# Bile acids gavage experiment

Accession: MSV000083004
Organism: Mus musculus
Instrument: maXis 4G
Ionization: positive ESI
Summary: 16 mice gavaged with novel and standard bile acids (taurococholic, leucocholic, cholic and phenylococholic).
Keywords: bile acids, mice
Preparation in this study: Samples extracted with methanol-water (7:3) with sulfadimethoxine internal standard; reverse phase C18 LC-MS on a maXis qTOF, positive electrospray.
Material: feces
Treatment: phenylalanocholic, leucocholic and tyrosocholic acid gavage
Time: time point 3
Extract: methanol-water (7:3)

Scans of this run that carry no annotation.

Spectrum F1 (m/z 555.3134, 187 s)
537.304 100
555.316 86
100.079 58
186.055 38
538.305 37
421.214 28
206.115 21
171.151 20
155.120 17
225.085 11
293.080 11
136.082 11
539.327 9
116.075 9
267.137 9
162.056 8
270.142 8
362.086 8
229.163 8
271.216 8
192.065 8
363.087 8
146.063 7
520.272 7
165.057 7
539.290 7
535.310 6
183.070 6

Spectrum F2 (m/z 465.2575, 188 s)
131.085 100
159.078 99
146.060 91
162.056 85
86.103 76
304.114 65
242.148 54
171.112 53
266.037 51
305.111 49
175.118 46
417.226 40
156.075 40
439.075 40
84.085 35
129.104 35
440.073 33
237.136 33
322.189 33
130.088 32
215.138 32
223.069 31
396.062 30
217.139 30
421.070 27
195.073 27
106.053 26
201.128 26

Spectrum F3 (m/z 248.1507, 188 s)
225.091 100
155.120 52
112.115 21
113.075 20
226.093 20
210.066 14
120.058 13
107.052 11
84.085 10
131.052 10
238.037 9
182.075 8
211.071 7
104.065 7
156.122 6
91.060 6
179.089 6
229.200 5
223.076 4
105.072 4
103.060 4
146.063 4
119.055 4
197.095 4
178.075 4
135.046 4
163.039 4
207.081 3

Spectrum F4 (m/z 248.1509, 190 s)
225.091 100
155.120 41
107.053 21
112.116 20
91.058 16
113.073 15
226.095 14
182.075 14
210.066 13
131.052 13
206.117 8
156.124 7
119.052 7
84.086 7
103.058 7
104.067 6
146.039 6
179.087 6
197.097 6
211.076 5
238.037 5
146.063 5
148.111 5
229.202 5
120.062 4
123.045 4
141.072 4
207.084 4

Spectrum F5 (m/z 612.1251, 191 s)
266.033 100
421.069 82
439.079 26
422.073 18
248.023 16
284.044 13
230.012 10
267.037 9
440.078 7
423.076 5
146.062 5
192.065 4
289.052 3
174.055 2
240.051 2
214.154 2
249.029 2
268.038 1
171.112 1
441.093 1
421.176 1
215.139 1
197.135 1
439.009 1
155.120 1
329.137 1
136.080 1
130.097 1

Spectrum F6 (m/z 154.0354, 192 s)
129.061 100
128.053 73
146.062 51
132.045 46
133.054 34
130.071 15
144.048 14
102.048 12
118.046 6
103.046 5
145.055 5
77.046 5
122.061 5
105.062 5
84.091 4
118.068 4
104.054 4

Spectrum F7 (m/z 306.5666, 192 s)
146.062 100
266.032 43
238.039 30
240.055 24
147.066 12
248.023 11
230.013 11
220.029 9
222.044 8
128.053 7
174.054 6
284.043 6
186.022 5
267.034 5
239.043 3
192.069 3
118.072 3
258.065 3
256.050 2
86.101 2
202.022 2
184.009 2
231.013 2
134.064 2
244.045 2
110.075 2
241.059 1
132.048 1

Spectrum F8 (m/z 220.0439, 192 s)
146.062 100
128.052 25
184.010 18
147.066 8
186.017 7
118.069 6
120.090 6
132.044 6
183.986 5
84.085 5
202.017 5
204.032 4
129.056 4
116.054 4
174.980 4
184.992 3
203.024 3
213.065 3
163.064 3
173.077 3
92.060 3
124.071 3
171.055 3
176.144 3
111.099 3
131.093 3
147.116 3
198.956 3

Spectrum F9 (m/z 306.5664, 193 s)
146.061 100
266.033 39
240.054 36
147.064 23
238.036 22
220.032 13
204.035 11
267.035 11
179.154 10
107.052 10
128.054 10
188.081 9
120.081 9
230.014 9
134.060 8
202.016 8
110.077 7
248.024 7
174.057 7
130.085 7
111.081 6
118.070 6
147.119 6
158.093 6
203.077 6
105.072 5
140.070 5
123.095 5

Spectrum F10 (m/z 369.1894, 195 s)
175.121 100
120.083 87
170.094 66
153.066 37
322.184 34
191.119 32
190.102 29
305.159 29
218.094 29
159.058 29
324.229 26
158.096 25
156.079 22
162.056 20
110.076 20
184.043 19
116.075 18
306.165 18
125.073 17
219.114 16
104.055 15
115.089 15
203.120 15
217.100 14
111.059 14
136.080 14
268.139 13
189.103 13

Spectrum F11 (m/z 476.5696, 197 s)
249.109 100
251.124 56
157.135 50
219.148 42
185.129 36
120.085 27
247.144 22
110.075 14
417.217 14
250.110 11
185.165 9
351.087 9
86.102 9
175.124 9
252.123 6
187.141 6
221.080 6
215.102 6
136.068 6
157.104 5
253.095 5
158.136 5
353.097 5
115.085 5
217.112 5
195.066 5
260.195 5
186.135 4

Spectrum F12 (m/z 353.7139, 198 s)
156.079 100
196.144 33
183.149 32
110.074 29
211.141 27
255.145 20
214.153 19
197.128 17
225.086 16
130.067 15
84.050 15
86.102 13
150.056 12
169.135 12
129.069 11
281.127 11
224.141 11
152.075 9
275.117 9
152.110 9
305.128 8
209.139 8
184.152 7
141.066 7
280.120 7
237.130 6
157.082 5
173.092 5

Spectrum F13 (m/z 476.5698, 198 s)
249.110 100
248.088 51
157.134 37
219.151 24
185.131 23
253.139 22
251.121 21
213.150 18
86.102 16
220.149 16
195.138 15
417.222 15
247.143 15
201.118 14
215.143 13
268.169 13
169.133 10
187.107 10
249.157 10
450.178 10
129.104 10
120.084 10
187.144 9
116.075 9
432.157 9
110.073 9
181.067 9
323.088 8

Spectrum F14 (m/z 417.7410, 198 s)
253.141 100
156.079 56
211.143 27
255.146 20
110.074 17
183.149 16
84.051 14
216.123 13
163.042 13
136.074 12
239.116 12
352.194 11
146.096 11
254.140 10
211.122 10
224.102 9
212.103 9
157.076 9
240.100 9
324.225 9
175.116 9
369.230 9
251.147 8
187.110 8
399.162 8
223.150 7
154.088 7
299.082 7

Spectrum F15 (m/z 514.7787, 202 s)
277.189 100
262.120 68
294.216 64
278.137 47
206.117 39
120.085 34
235.109 29
496.284 29
349.147 25
253.118 23
217.134 22
185.124 20
497.274 20
245.093 19
332.133 17
143.122 17
223.144 16
302.147 15
285.128 14
348.228 14
485.280 13
171.116 13
369.184 13
284.198 12
497.241 12
263.121 12
279.137 12
497.200 12

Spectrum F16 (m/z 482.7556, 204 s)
215.137 100
187.145 88
136.080 36
225.074 27
86.101 25
239.137 25
175.118 24
229.155 21
310.208 21
147.113 18
169.100 17
481.209 16
257.145 14
187.106 14
133.100 14
253.140 14
252.128 13
234.112 13
213.090 13
185.166 12
207.114 12
300.115 11
146.062 11
251.124 11
211.144 11
201.121 11
129.105 11
270.035 11

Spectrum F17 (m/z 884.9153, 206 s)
442.267 100
443.271 26
265.103 14
444.272 7
213.128 3
660.224 3
720.145 3
651.628 3
683.782 3
244.127 3
578.185 3
776.934 3
414.194 3
735.284 3
439.146 3
183.076 3
703.192 3
167.070 2
443.220 2
248.162 2
331.123 2
644.187 2
725.371 2
549.192 2
881.295 2
255.140 2
567.231 2
766.155 2

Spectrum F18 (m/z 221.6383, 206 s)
107.053 100
206.118 35
162.057 18
108.059 8
121.068 6
205.018 6
144.048 5
207.122 4
187.014 3
178.090 3
130.073 3
149.060 3
103.060 3
100.080 3
116.049 2
172.053 2
200.062 2
119.088 2
110.062 2
128.064 2
163.057 2
208.120 2
131.051 2
145.998 2
199.998 2
165.051 2
153.065 2
148.039 2

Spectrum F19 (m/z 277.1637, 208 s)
107.054 100
187.040 75
265.084 58
131.131 42
114.106 34
157.109 31
263.068 29
237.096 26
171.047 25
247.074 24
234.949 21
219.085 20
266.089 17
187.091 15
162.059 14
91.059 14
158.110 14
240.104 13
132.134 12
209.038 12
258.112 12
108.059 11
219.060 11
130.069 11
230.119 10
189.070 10
113.023 9
167.048 9

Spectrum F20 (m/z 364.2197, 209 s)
120.083 100
201.141 25
136.077 21
100.080 20
247.140 20
116.076 16
202.121 13
121.090 13
103.056 12
202.145 10
114.060 10
204.101 8
130.069 8
175.090 7
148.076 7
166.086 7
91.058 6
131.073 6
149.059 6
119.050 6
300.100 6
102.050 6
193.110 6
236.071 6
131.049 6
221.088 5
345.176 5
261.041 5

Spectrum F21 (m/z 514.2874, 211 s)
146.083 100
259.161 62
206.116 62
277.185 38
144.104 32
239.178 29
136.077 26
86.102 23
157.137 19
323.088 18
205.128 18
159.093 17
223.145 17
287.162 17
147.045 16
201.119 16
308.084 16
169.141 16
107.054 15
213.100 14
156.076 14
349.233 14
141.105 14
116.077 14
120.082 14
183.109 13
241.158 13
143.086 13

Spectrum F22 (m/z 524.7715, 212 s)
129.105 100
157.100 70
435.267 61
175.120 47
130.109 35
288.197 24
226.085 23
436.274 23
201.122 22
341.107 19
286.139 18
329.141 18
116.075 17
213.123 17
185.168 17
412.181 16
215.143 14
324.081 13
446.256 13
257.122 12
102.056 12
187.104 12
199.071 12
229.151 12
430.198 12
228.136 12
211.147 12
294.193 11

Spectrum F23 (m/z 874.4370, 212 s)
612.310 100
214.118 69
313.187 66
874.437 66
263.139 51
399.197 43
501.276 38
300.124 35
595.284 32
613.311 24
427.232 20
186.122 19
578.263 17
382.170 16
513.239 15
215.119 15
596.307 14
271.139 14
567.284 14
391.198 13
431.187 12
264.137 12
596.278 11
614.291 11
661.346 11
484.240 10
314.185 10
502.306 10

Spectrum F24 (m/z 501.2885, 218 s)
273.144 100
245.151 68
201.126 34
156.080 31
229.152 29
173.130 26
501.287 25
187.145 20
171.150 20
273.096 16
116.077 16
86.101 15
189.128 15
137.064 15
236.128 14
341.110 14
200.143 14
213.122 14
217.134 13
159.092 13
215.125 13
266.088 13
498.284 12
132.070 12
209.094 12
175.120 11
347.165 11
198.123 11

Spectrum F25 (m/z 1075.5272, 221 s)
1075.530 100
797.408 64
576.263 39
798.407 38
263.139 15
477.270 12
577.259 9
500.273 8
621.310 8
779.399 7
684.318 7
279.131 7
362.208 7
413.158 6
769.393 6
663.298 6
669.365 6
797.278 5
524.255 5
799.378 5
215.150 5
557.254 5
668.368 5
535.269 4
650.332 4
694.685 4
640.631 4
457.249 4

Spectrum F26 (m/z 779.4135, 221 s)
244.129 100
369.176 18
482.262 16
357.211 11
341.183 10
500.277 10
245.131 10
263.135 10
387.187 9
452.256 8
370.181 7
359.194 7
483.262 5
362.214 4
261.149 4
405.188 4
227.098 4
725.372 3
779.415 3
239.139 3
496.226 3
499.242 3
776.405 3
116.073 3
258.101 3
340.190 3
557.123 3
645.473 3

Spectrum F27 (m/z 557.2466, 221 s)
557.253 100
263.136 26
279.130 19
244.168 18
213.125 17
555.326 15
327.114 15
398.206 15
185.173 15
190.047 13
162.058 13
555.219 13
518.264 12
399.211 12
147.115 12
213.158 11
229.124 11
541.247 11
555.285 11
187.145 11
201.127 11
182.080 11
294.152 11
86.100 10
199.180 10
270.153 10
316.102 10
244.132 10

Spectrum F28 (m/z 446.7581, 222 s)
145.100 100
173.093 42
263.103 41
120.084 32
260.189 25
362.174 17
129.105 16
219.106 13
334.135 12
187.106 12
445.214 12
147.111 12
363.178 11
101.075 10
264.107 10
86.100 10
178.063 10
203.078 10
171.157 9
185.129 9
271.070 9
435.191 9
193.134 9
207.066 9
187.150 9
146.100 9
206.101 9
174.093 8

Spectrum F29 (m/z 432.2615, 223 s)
216.124 100
136.078 71
215.101 54
378.162 42
328.189 34
86.101 34
279.096 32
187.110 31
249.158 30
120.084 28
129.106 23
147.114 23
260.195 22
110.075 20
159.093 20
201.126 19
123.119 19
277.154 19
217.119 17
430.244 16
261.157 15
199.182 15
104.059 14
137.082 12
186.128 12
342.155 11
173.131 11
379.165 11

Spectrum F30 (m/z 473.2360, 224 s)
297.110 100
473.240 69
255.101 64
315.120 49
114.106 45
229.155 42
187.145 38
263.136 30
120.083 24
211.108 23
414.191 23
159.091 22
217.134 21
298.116 21
143.119 20
191.068 17
131.132 17
223.074 15
201.124 14
172.114 14
197.127 14
212.091 13
256.104 12
110.076 12
283.094 12
222.112 11
116.072 11
207.122 11

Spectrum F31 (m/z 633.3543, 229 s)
279.133 100
214.155 75
242.151 51
197.127 39
185.167 36
355.234 36
120.086 30
280.135 26
340.194 21
180.101 20
273.161 19
86.101 18
196.150 16
224.142 16
229.113 16
385.152 15
560.307 15
311.149 15
116.074 14
255.106 14
215.145 14
345.132 14
201.125 13
227.099 13
274.158 13
187.147 13
631.264 13
346.196 12

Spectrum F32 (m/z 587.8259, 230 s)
187.145 100
215.139 32
188.148 13
147.115 9
457.205 6
344.118 6
260.196 6
504.317 5
216.143 5
86.102 4
180.103 4
373.279 4
229.095 4
329.177 4
129.105 3
228.135 3
211.108 3
587.833 2
245.131 2
470.252 2
263.136 2
571.220 2
358.215 2
443.225 2
130.088 2
440.175 2
293.155 2
374.285 2

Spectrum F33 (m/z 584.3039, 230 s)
187.145 100
181.096 26
344.117 21
147.112 15
136.080 13
229.091 13
259.110 13
260.195 12
232.143 12
469.244 12
86.100 11
236.120 10
188.146 10
294.177 10
263.143 10
215.137 9
217.137 9
327.094 9
184.070 8
260.140 8
474.208 8
101.075 8
304.169 8
84.087 8
129.108 8
457.211 7
584.306 7
120.082 7

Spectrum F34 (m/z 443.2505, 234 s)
137.063 100
250.143 96
206.118 49
267.169 42
179.070 22
251.145 12
107.053 10
130.126 7
278.176 6
138.065 6
295.202 6
207.119 6
268.172 5
249.156 3
149.062 3
277.186 2
279.178 2
122.040 1
120.082 1
208.101 1
136.075 1
180.104 1
130.068 1
317.153 1
296.205 1
96.049 1

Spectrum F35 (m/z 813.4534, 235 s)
467.212 100
468.218 28
313.149 13
242.115 13
589.287 11
371.159 11
559.204 11
811.356 10
408.211 7
244.132 6
592.306 6
597.325 6
611.320 6
575.342 6
445.222 6
251.154 5
409.216 5
427.237 5
215.139 5
421.162 5
610.321 5
773.301 5
575.207 5
443.245 5
561.196 5
489.302 5
723.395 5
387.224 5

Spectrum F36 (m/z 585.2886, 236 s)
166.051 100
295.165 24
138.057 16
585.290 14
120.084 10
167.054 9
122.062 9
541.265 6
251.137 6
116.076 5
126.058 5
296.166 4
323.159 3
170.121 3
277.152 3
263.136 3
181.099 2
136.076 2
144.105 2
279.132 2
108.047 2
124.044 2
148.042 2
542.258 2
210.079 2
198.115 2
86.100 1
305.151 1

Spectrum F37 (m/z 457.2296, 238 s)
206.118 100
292.154 20
309.173 17
107.052 16
126.096 15
207.123 14
136.041 14
202.053 12
120.086 11
144.101 11
110.080 11
212.072 9
455.215 8
162.091 8
298.134 8
315.181 8
227.170 7
244.092 7
206.066 7
195.083 7
164.049 7
197.136 7
190.049 7
343.084 7
167.081 6
250.149 6
173.094 6
185.133 6

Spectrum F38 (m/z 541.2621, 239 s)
251.139 100
541.264 47
166.052 37
144.104 26
252.136 21
394.183 18
110.076 17
252.168 14
86.101 14
273.123 13
120.085 13
223.153 11
120.049 10
376.171 10
490.236 10
377.161 10
416.213 9
233.128 9
138.059 9
279.135 9
191.074 8
244.132 7
136.080 7
444.221 7
399.209 6
121.093 6
116.073 6
166.090 6

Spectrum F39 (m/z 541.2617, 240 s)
541.266 100
539.305 27
251.134 26
166.050 24
252.140 15
279.131 14
166.089 14
327.136 13
120.085 13
120.049 13
250.135 13
191.073 12
252.170 12
116.073 11
110.075 11
263.134 11
300.153 11
147.120 10
136.076 9
144.103 9
159.097 9
201.124 9
179.068 9
242.182 9
279.165 9
205.082 8
398.211 8
206.073 8

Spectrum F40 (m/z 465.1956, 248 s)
465.196 100
110.075 30
156.076 19
187.145 19
450.172 7
86.100 6
203.020 4
116.073 4
150.056 4
120.080 4
256.094 3
130.062 3
136.078 3
143.052 3
133.036 3
188.141 3
267.089 3
95.088 3
249.064 3
366.206 3
252.194 3
180.098 3
215.145 3
95.064 3
101.073 3
148.006 3
463.260 3
137.060 3

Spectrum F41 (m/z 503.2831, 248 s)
213.160 100
241.154 28
169.135 26
263.138 24
116.074 20
120.084 19
112.115 10
214.163 9
197.129 9
242.158 3
86.101 3
127.089 3
170.140 3
126.131 2
243.156 2
264.140 2
388.216 2
137.061 2
259.175 2
198.129 1
100.078 1
195.155 1
142.125 1
152.110 1
233.167 1
344.197 1
259.149 1
185.075 1

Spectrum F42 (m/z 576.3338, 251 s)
185.093 100
298.175 35
157.099 30
279.170 22
120.084 16
211.147 15
280.171 15
86.101 14
177.059 13
116.076 12
270.179 11
358.208 10
183.152 10
245.120 10
233.165 9
282.092 8
297.145 7
136.077 7
174.061 7
138.054 7
197.097 7
130.068 6
212.143 6
261.164 6
180.099 6
180.078 6
213.127 6
359.214 6

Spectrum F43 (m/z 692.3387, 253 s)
159.092 100
130.068 87
690.417 79
412.254 63
299.169 42
525.337 40
554.243 36
215.134 34
147.115 32
110.074 25
644.270 23
227.176 19
300.170 19
271.176 19
213.124 17
260.197 17
555.243 16
626.266 16
229.117 16
526.332 15
464.252 15
166.089 15
343.161 15
170.059 15
345.109 15
497.345 14
436.187 14
373.262 14

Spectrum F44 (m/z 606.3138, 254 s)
206.118 100
277.190 52
440.252 50
458.263 41
441.248 18
459.267 11
278.195 11
207.122 9
606.314 9
236.128 7
442.264 6
359.159 6
205.131 5
293.187 4
107.053 4
425.243 3
220.133 3
149.062 3
116.076 3
120.085 3
299.141 3
222.115 3
327.136 3
424.254 3
165.057 2
237.134 2
263.141 2
236.092 2

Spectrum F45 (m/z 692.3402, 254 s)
690.421 100
130.066 79
299.167 74
159.096 68
525.339 68
412.253 57
497.344 29
260.205 24
373.280 23
187.148 21
554.245 19
86.102 18
690.277 18
689.274 18
464.246 17
227.178 17
526.341 16
177.052 16
689.369 15
263.140 15
160.096 13
271.175 13
349.175 13
230.086 12
560.249 12
187.088 12
504.318 12
130.095 11

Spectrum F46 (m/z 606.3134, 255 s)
206.118 100
440.252 46
277.189 41
458.263 32
234.116 20
207.122 19
459.265 15
441.250 15
222.113 12
214.120 9
278.194 9
357.091 8
186.127 8
359.160 8
116.074 7
293.184 7
263.144 7
236.127 7
341.177 6
120.084 6
347.190 5
200.092 5
327.139 5
606.315 5
294.181 5
565.256 5
313.176 5
442.256 5

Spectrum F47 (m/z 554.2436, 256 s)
554.243 100
233.166 42
120.085 36
537.244 24
536.227 24
136.080 17
261.158 16
86.100 14
295.166 14
229.154 13
552.321 10
211.140 10
551.348 9
164.093 9
177.056 8
251.127 8
551.285 8
187.147 8
299.143 7
338.205 7
341.147 7
251.080 7
285.116 7
277.194 6
192.124 6
185.173 6
191.034 6
538.244 6

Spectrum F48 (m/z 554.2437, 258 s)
554.245 100
536.234 31
537.232 11
518.222 11
120.082 11
261.154 9
233.163 6
539.231 6
185.162 5
271.169 5
552.346 5
86.098 5
262.159 5
173.063 4
213.155 4
295.169 4
165.055 4
165.096 4
259.112 4
203.067 4
236.111 4
136.082 4
249.080 4
360.951 3
409.249 3
500.308 3
184.074 3
502.230 3

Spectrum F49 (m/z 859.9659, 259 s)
244.165 100
245.167 28
480.269 21
233.164 19
555.358 18
560.264 17
447.235 16
159.090 16
463.186 15
782.467 15
516.231 14
859.975 13
433.180 12
215.080 12
858.443 11
489.302 11
433.149 10
498.284 10
263.141 9
538.225 8
357.250 8
806.625 8
558.212 8
858.339 8
561.289 7
464.186 7
857.442 7
293.210 7

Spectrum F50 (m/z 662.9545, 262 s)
302.147 100
229.153 27
303.154 18
205.098 13
267.171 10
263.134 10
660.317 9
185.155 8
550.315 8
348.053 8
383.110 8
211.137 7
551.286 7
185.059 7
385.214 6
528.305 6
385.134 6
187.107 6
355.186 6
211.115 6
441.244 6
434.223 6
548.260 6
622.022 6
341.138 6
516.245 5
354.159 5
373.180 5

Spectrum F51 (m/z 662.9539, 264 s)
302.150 100
263.140 42
303.151 30
381.236 24
229.154 13
116.076 13
528.297 12
353.241 9
205.098 9
547.320 8
120.085 8
261.161 7
136.078 7
130.069 6
188.071 6
145.065 6
206.107 6
660.346 5
240.154 5
644.372 5
373.190 5
435.218 5
199.181 5
454.232 5
285.112 5
643.367 5
258.173 4
406.230 4
